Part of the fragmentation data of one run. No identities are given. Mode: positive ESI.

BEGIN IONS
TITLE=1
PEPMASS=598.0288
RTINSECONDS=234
592.356 186
398.231 144
331.181 123
298.169 142
276.170 131
274.183 181
259.163 134
243.151 189
232.129 136
221.138 194
188.106 168
177.114 150
155.099 129
145.106 118
144.077 461
137.071 144
133.087 999
102.069 336
91.083 134
89.061 779
87.045 115
80.055 126
END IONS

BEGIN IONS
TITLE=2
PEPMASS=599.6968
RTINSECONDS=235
597.972 145
594.341 253
592.356 182
591.373 157
298.172 253
295.697 128
287.159 157
261.142 145
244.965 137
243.151 245
232.134 245
221.143 191
210.120 174
199.125 322
177.115 350
155.102 191
134.091 165
133.086 814
131.061 134
102.067 142
89.060 999
80.054 145
END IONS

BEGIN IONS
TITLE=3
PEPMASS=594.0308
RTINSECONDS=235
592.298 462
591.312 115
574.273 133
532.290 144
486.235 106
343.172 140
309.193 131
301.842 106
287.171 144
265.168 131
255.213 99
221.139 287
199.125 184
188.105 166
177.114 822
168.109 144
155.101 365
146.090 97
133.087 999
124.082 273
102.069 234
89.060 880
END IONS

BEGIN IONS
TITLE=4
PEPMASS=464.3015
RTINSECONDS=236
464.304 999
462.320 859
447.300 216
446.292 724
444.319 272
428.284 555
426.298 199
410.267 196
389.266 174
371.259 189
353.247 373
351.234 201
335.236 574
307.241 209
243.141 430
209.135 226
199.147 196
193.107 228
192.103 238
166.096 182
161.137 265
124.077 172
END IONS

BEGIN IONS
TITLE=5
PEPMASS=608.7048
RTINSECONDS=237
606.355 104
606.313 89
605.293 93
560.335 89
384.079 106
294.865 132
286.175 110
243.156 124
229.141 115
221.138 295
199.127 182
180.104 195
178.120 104
177.111 264
168.104 186
155.103 176
133.085 999
124.082 340
117.093 98
102.067 149
89.060 492
87.047 110
END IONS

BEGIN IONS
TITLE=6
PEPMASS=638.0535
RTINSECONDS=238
636.355 105
636.296 152
635.386 99
457.951 118
415.264 107
394.267 110
339.152 118
331.714 125
285.159 107
255.138 112
243.154 324
236.129 102
221.139 186
196.088 102
188.112 141
177.115 434
155.099 330
133.085 999
124.080 165
117.091 178
103.038 173
89.062 335
END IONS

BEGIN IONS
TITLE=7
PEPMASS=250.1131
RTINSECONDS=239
250.113 869
245.018 76
225.913 73
213.087 79
207.136 86
205.888 70
196.083 92
194.057 70
191.088 70
186.926 98
184.047 79
182.049 999
165.022 54
164.110 57
163.119 82
155.974 95
134.048 219
85.062 114
END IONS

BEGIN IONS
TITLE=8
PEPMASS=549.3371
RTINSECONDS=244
547.298 230
532.347 133
528.231 220
507.012 120
454.297 200
429.230 166
296.197 127
229.123 120
221.138 240
199.130 233
188.106 253
188.076 113
177.109 266
168.114 163
166.090 127
146.094 117
133.086 999
124.081 426
117.093 127
115.076 283
89.062 380
87.043 260
END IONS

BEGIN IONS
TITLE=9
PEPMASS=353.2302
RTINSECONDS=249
353.228 999
351.207 55
311.211 81
274.134 58
269.103 58
267.941 62
261.132 83
251.060 55
213.182 71
212.196 55
208.108 55
207.950 60
203.112 90
196.063 58
185.025 101
170.063 69
160.070 58
148.074 64
135.117 67
131.085 110
123.082 64
87.043 64
END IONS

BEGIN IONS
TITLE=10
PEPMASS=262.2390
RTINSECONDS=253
262.241 999
252.037 62
248.114 45
246.763 75
245.949 47
244.219 57
240.953 45
236.288 49
223.978 38
215.189 34
214.218 426
199.095 53
180.855 75
173.133 40
167.056 40
143.830 74
134.070 57
100.992 43
100.120 40
83.086 55
END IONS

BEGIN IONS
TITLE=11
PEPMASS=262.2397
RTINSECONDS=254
262.240 999
259.174 74
244.169 31
239.119 59
231.029 42
229.105 45
227.087 63
217.098 51
215.220 101
214.212 195
207.055 36
203.029 39
188.077 54
130.017 37
122.081 91
118.089 43
109.104 42
89.083 43
END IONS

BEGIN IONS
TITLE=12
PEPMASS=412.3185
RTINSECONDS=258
410.291 510
406.698 616
400.087 914
370.280 616
359.055 616
350.227 489
283.128 553
271.213 914
262.116 510
229.163 553
229.012 510
228.176 595
212.078 616
197.078 510
190.034 574
175.126 914
172.104 701
157.088 680
143.017 553
113.058 999
112.077 531
87.044 489
END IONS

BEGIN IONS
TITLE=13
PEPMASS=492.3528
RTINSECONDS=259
492.358 61
490.354 999
473.344 39
472.342 105
432.341 33
431.335 181
430.332 636
413.324 55
412.322 188
384.300 41
383.295 160
274.226 38
273.222 220
255.211 98
178.123 26
165.092 29
164.108 28
162.137 24
161.133 150
156.103 27
147.118 32
121.066 35
END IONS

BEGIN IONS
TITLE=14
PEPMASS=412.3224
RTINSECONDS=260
412.322 999
410.308 143
395.260 115
354.102 63
300.126 63
295.199 68
271.211 63
258.203 89
250.942 61
249.134 82
217.908 84
180.138 72
163.111 68
160.065 63
147.079 61
145.067 72
142.117 68
140.107 65
133.032 80
113.110 70
112.075 140
84.082 72
END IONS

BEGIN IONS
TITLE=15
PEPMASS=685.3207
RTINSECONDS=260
685.320 999
683.390 104
683.331 104
681.954 107
681.586 114
665.453 114
509.293 167
487.302 144
486.317 164
484.259 117
447.907 100
447.288 97
426.297 134
352.199 154
302.236 134
292.172 120
269.204 117
212.135 127
184.102 130
131.093 174
95.048 147
83.054 114
END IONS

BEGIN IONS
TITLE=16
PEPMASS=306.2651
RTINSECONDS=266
306.264 999
293.034 63
288.260 58
262.234 45
258.244 90
234.133 45
233.191 55
229.147 53
218.984 48
216.226 80
214.223 208
191.182 85
189.129 73
162.114 83
95.089 50
86.096 63
84.048 80
END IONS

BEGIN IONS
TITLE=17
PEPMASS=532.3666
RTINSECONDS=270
532.369 999
529.320 107
522.979 82
522.229 82
518.161 102
514.349 151
505.213 151
473.336 104
472.341 263
471.320 118
463.458 96
453.092 104
309.113 121
269.168 91
237.038 99
227.203 118
179.125 93
177.116 151
170.067 96
102.066 104
97.991 85
89.061 126
END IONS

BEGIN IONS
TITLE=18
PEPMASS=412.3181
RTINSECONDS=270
412.318 999
410.331 82
410.196 77
402.456 89
397.938 65
393.294 137
371.003 67
352.125 72
342.192 65
283.210 84
273.220 94
214.140 77
192.891 77
190.116 82
169.131 79
169.103 108
167.089 67
161.128 135
125.091 72
117.092 84
99.043 70
89.063 91
END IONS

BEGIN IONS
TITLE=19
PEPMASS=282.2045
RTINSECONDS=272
282.206 999
269.071 66
265.255 42
257.153 52
253.248 66
220.919 79
211.941 66
205.110 63
202.875 45
197.161 66
184.165 50
176.143 55
163.074 87
147.119 73
139.053 89
131.090 63
119.085 52
117.069 66
105.033 63
END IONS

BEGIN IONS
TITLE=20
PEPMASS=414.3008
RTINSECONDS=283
414.303 999
398.347 73
389.185 71
339.277 118
338.098 85
321.253 109
299.888 76
243.216 85
242.244 69
215.180 178
212.134 69
211.148 113
201.164 87
199.155 76
191.144 125
189.185 98
159.119 98
158.079 71
145.099 127
135.114 107
121.098 105
85.071 89
END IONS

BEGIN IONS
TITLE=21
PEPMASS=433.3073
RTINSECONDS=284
433.310 109
431.330 89
415.301 227
414.299 999
351.299 70
339.262 75
321.250 73
298.161 68
297.227 95
257.224 86
239.187 70
213.126 64
211.146 107
186.147 59
177.122 130
175.156 89
163.147 95
158.081 95
149.136 64
123.120 143
115.058 75
76.041 57
END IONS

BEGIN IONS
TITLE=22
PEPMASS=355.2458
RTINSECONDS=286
355.246 999
353.234 79
334.174 40
328.131 58
316.160 38
307.240 48
274.185 34
270.847 38
243.095 50
239.073 37
227.065 35
213.163 48
201.119 45
189.139 54
187.089 38
185.027 37
133.100 78
129.070 88
119.087 45
117.070 43
113.097 50
107.055 54
END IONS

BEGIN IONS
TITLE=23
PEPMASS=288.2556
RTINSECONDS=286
288.254 999
281.120 30
271.242 60
270.240 41
262.159 38
251.175 24
243.250 96
243.085 24
242.248 251
216.189 41
213.167 34
211.211 44
149.128 35
133.110 45
119.089 39
113.067 55
109.106 28
109.067 96
88.072 34
81.073 44
END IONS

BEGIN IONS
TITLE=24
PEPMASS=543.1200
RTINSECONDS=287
541.125 999
539.115 92
507.511 92
482.108 103
469.010 92
466.224 92
452.095 106
443.353 115
425.096 115
424.098 103
420.725 92
406.217 112
393.069 95
353.416 89
334.929 89
323.160 112
305.181 130
294.171 109
239.120 98
234.147 89
233.166 89
117.090 160
END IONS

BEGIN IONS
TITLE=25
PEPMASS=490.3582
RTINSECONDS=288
490.355 999
488.336 412
488.269 116
472.340 162
431.334 247
430.332 570
429.332 151
428.315 316
428.285 127
383.293 147
274.227 118
273.224 107
271.209 138
256.214 116
255.215 214
168.067 113
164.111 122
156.100 118
147.122 147
121.103 127
119.082 107
102.068 107
END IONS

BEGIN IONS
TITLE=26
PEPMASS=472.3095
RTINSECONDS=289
472.305 999
470.280 62
455.208 43
446.303 43
425.102 47
414.321 36
404.125 46
398.275 49
397.267 67
396.333 80
385.310 47
308.132 47
267.087 52
227.146 44
195.008 34
192.028 50
181.163 62
169.106 65
146.107 46
140.072 47
102.057 43
87.047 57
END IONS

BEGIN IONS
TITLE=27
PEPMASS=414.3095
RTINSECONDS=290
412.208 339
339.274 999
321.251 268
273.229 490
271.208 277
244.173 285
239.174 348
237.077 303
213.166 268
199.149 357
182.218 410
179.066 294
177.130 268
161.134 571
159.119 758
157.114 357
149.133 669
145.099 303
137.088 321
126.122 277
125.096 330
121.102 473
END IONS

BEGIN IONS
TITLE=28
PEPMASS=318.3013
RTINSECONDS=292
318.303 999
314.887 44
301.289 35
300.202 32
299.273 41
299.166 27
291.045 30
257.266 86
256.264 273
230.146 44
192.174 45
189.165 27
183.171 34
150.111 32
146.104 29
123.121 41
115.041 30
110.070 36
88.077 93
84.019 56
82.951 32
81.071 90
END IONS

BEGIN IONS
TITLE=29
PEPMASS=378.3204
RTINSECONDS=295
378.322 999
376.305 43
373.130 61
369.143 59
358.218 51
345.232 43
331.120 47
295.008 45
286.277 305
278.222 45
256.263 47
247.036 51
231.069 41
225.063 53
216.992 45
173.097 49
145.098 49
139.018 69
136.082 55
133.064 59
132.101 73
123.115 65
END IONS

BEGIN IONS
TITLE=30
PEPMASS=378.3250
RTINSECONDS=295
378.325 999
360.183 72
355.123 247
341.243 81
340.195 57
337.103 90
319.133 81
319.077 54
291.199 105
286.275 313
277.007 111
262.201 69
259.000 54
240.187 51
228.226 60
212.235 75
197.134 75
194.133 57
163.153 129
132.101 90
81.068 126
79.057 102
END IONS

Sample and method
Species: Homo sapiens
Instrument: maXis
Study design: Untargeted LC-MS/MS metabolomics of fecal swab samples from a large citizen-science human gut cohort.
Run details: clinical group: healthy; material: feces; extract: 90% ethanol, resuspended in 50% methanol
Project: AmericanGut3K dataset
Tags: Fecal
